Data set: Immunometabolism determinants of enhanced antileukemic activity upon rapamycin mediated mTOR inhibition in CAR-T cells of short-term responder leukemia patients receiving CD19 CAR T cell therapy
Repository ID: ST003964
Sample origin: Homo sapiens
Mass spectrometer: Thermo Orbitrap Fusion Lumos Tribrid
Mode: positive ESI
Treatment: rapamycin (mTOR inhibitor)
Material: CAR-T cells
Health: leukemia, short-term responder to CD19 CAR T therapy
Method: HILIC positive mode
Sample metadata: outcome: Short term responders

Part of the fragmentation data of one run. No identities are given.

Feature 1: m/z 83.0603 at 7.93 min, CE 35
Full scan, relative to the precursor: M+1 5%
42.034|100.0

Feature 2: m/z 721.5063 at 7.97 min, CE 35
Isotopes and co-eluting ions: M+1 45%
86.096|18.4
95.104|8.0
184.073|100.0
185.077|18.8
197.110|8.9
197.994|9.2
273.762|8.9
273.806|8.0
424.489|9.0
606.551|13.7
721.507|10.5

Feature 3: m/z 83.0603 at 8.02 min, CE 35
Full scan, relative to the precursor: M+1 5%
42.034|100.0

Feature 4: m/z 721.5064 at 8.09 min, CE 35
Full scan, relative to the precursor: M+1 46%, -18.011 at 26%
86.096|34.4
105.051|20.2
105.993|22.7
183.108|20.9
184.073|100.0
185.077|22.2
201.170|21.5
229.938|19.2
258.781|19.8
304.280|23.8
326.152|18.4
395.053|22.9
688.041|21.0

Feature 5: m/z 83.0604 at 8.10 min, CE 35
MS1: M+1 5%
42.034|100.0

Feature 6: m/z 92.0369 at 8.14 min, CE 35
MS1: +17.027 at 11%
41.212|49.0
45.750|48.7
48.189|40.6
49.845|46.0
50.725|100.0
52.018|65.3
59.073|47.9
71.391|46.4
74.224|47.9

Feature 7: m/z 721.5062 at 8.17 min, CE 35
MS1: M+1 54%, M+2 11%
81.998|4.2
84.881|4.8
86.096|13.1
125.000|6.3
155.839|4.5
156.957|4.4
184.073|100.0
240.113|4.9
342.210|5.2
377.031|5.2
407.739|5.3
421.248|5.0
610.214|5.3

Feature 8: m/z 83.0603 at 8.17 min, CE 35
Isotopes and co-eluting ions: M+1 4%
42.034|100.0

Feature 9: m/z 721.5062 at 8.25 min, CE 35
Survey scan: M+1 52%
86.096|12.7
125.000|8.8
184.073|100.0
184.124|4.8
341.046|4.6
477.862|5.1
564.789|5.2

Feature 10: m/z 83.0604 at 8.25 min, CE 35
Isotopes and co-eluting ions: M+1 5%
42.034|100.0

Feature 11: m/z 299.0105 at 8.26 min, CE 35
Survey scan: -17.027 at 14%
48.982|6.4
59.060|100.0
73.902|6.5
108.915|6.7
121.966|11.2
138.992|9.3
162.009|7.8
218.925|26.5
240.957|19.2
246.996|7.2
277.994|7.4
287.230|7.3

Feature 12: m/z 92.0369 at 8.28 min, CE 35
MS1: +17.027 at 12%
42.504|39.3
47.480|47.4
50.725|100.0
52.018|66.2
75.865|43.6
79.881|51.8

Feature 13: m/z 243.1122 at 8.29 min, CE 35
59.060|100.0
114.956|2.3

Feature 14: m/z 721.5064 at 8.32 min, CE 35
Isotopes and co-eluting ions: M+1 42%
75.074|33.8
108.129|36.5
184.073|100.0
237.807|34.8
313.848|37.1
392.987|42.4
721.507|41.7

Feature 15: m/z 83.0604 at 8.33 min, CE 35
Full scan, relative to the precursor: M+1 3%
42.034|100.0

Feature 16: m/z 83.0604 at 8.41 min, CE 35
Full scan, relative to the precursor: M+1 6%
42.034|100.0

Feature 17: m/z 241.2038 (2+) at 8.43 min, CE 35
58.065|100.0
59.060|16.2
78.681|3.8
81.070|28.3
86.165|3.5
95.085|5.3
98.975|82.5
115.039|3.4
116.972|9.2
116.986|41.4
117.975|3.6
118.967|5.8
123.117|27.7
134.996|12.9
140.002|14.6
140.143|4.4
149.601|4.4
149.614|5.3
149.626|3.6
157.974|8.3
158.012|5.6
158.972|6.2
158.978|8.3
158.996|5.9
159.008|4.2
159.970|10.8
175.985|5.4
177.007|13.8
177.018|3.2
177.981|6.5
195.017|4.0
224.722|3.5
241.203|62.1
290.097|3.4
342.263|27.5
428.840|3.5

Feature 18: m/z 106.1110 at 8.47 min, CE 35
47.038|70.7
60.081|100.0
65.894|57.6
85.866|56.6
106.111|77.8
106.114|60.1

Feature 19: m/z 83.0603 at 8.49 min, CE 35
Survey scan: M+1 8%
42.034|100.0

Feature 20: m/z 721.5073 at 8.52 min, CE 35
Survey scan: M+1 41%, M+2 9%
70.965|56.3
74.606|55.4
77.795|58.3
99.641|67.3
127.321|69.1
149.588|82.3
149.599|89.4
149.610|87.3
149.622|91.8
149.634|100.0
196.479|57.5
202.964|61.5
215.723|66.6
551.668|68.3

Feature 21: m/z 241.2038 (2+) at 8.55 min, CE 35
58.065|97.3
59.060|18.2
60.225|4.7
64.706|4.6
81.070|23.1
84.081|5.6
89.114|5.1
98.975|100.0
114.982|4.6
116.972|13.5
116.986|51.5
118.967|8.5
119.507|4.7
123.117|25.1
134.996|17.2
135.957|5.3
140.002|24.7
140.144|5.0
149.601|5.1
149.613|9.0
149.625|7.4
149.636|4.9
157.974|14.4
158.012|8.9
158.972|8.9
158.978|8.3
159.970|14.2
175.985|12.3
176.989|5.5
177.007|28.4
177.980|10.2
195.017|5.1
197.300|4.6
241.204|69.0
342.263|28.2
470.179|4.5

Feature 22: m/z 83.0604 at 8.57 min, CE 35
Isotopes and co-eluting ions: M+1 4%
42.034|100.0

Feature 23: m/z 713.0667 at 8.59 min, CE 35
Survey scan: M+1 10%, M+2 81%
71.037|14.3
73.034|5.9
76.087|2.4
88.063|10.0
90.061|4.6
177.043|91.4
179.040|93.9
181.037|22.5
196.067|2.3
230.046|3.7
232.044|7.4
234.041|3.1
283.050|42.8
285.047|100.0
287.044|55.5
289.041|6.4
336.053|12.2
337.051|5.3
338.050|46.5
339.048|10.2
340.047|32.5
342.043|7.0
391.052|5.2
393.050|8.4
444.053|2.4
446.053|3.6

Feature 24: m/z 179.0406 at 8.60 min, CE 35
43.018|45.7
45.033|56.8
49.900|51.0
60.012|49.7
73.028|100.0
120.080|61.5
149.045|44.9

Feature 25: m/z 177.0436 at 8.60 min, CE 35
47.420|30.3
50.724|62.0
50.726|76.6
55.042|32.2
67.799|32.3
68.036|44.1
70.756|41.0
85.328|35.7
106.472|30.2
118.190|36.2
134.096|100.0
139.420|31.6
144.737|33.3
168.619|33.8

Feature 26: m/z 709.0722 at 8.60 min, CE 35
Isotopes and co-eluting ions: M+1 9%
71.037|12.2
74.967|2.1
88.063|9.4
177.043|100.0
179.040|34.7
210.081|2.6
230.046|6.4
232.044|2.7
255.170|2.1
283.050|83.1
285.047|53.3
336.053|30.8
337.052|3.3
338.050|24.5
389.056|3.1
391.053|4.7
684.922|2.2

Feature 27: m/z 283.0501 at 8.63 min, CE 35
78.970|76.8
89.059|100.0
213.974|86.7
233.249|94.6

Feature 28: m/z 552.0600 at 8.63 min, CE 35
71.037|27.5
74.889|6.9
88.063|12.5
146.164|8.8
177.043|100.0
179.040|95.7
181.038|15.3
220.113|9.4
249.765|7.6
283.050|40.7
285.047|64.1
287.044|45.8
336.053|13.2
338.050|31.5
340.047|24.2
431.030|8.2
446.057|9.6
459.204|8.3

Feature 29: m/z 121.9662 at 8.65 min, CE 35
54.063|20.6
66.916|20.4
79.054|100.0
107.073|25.4
114.053|22.6

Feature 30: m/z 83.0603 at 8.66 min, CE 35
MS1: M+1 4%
42.034|100.0
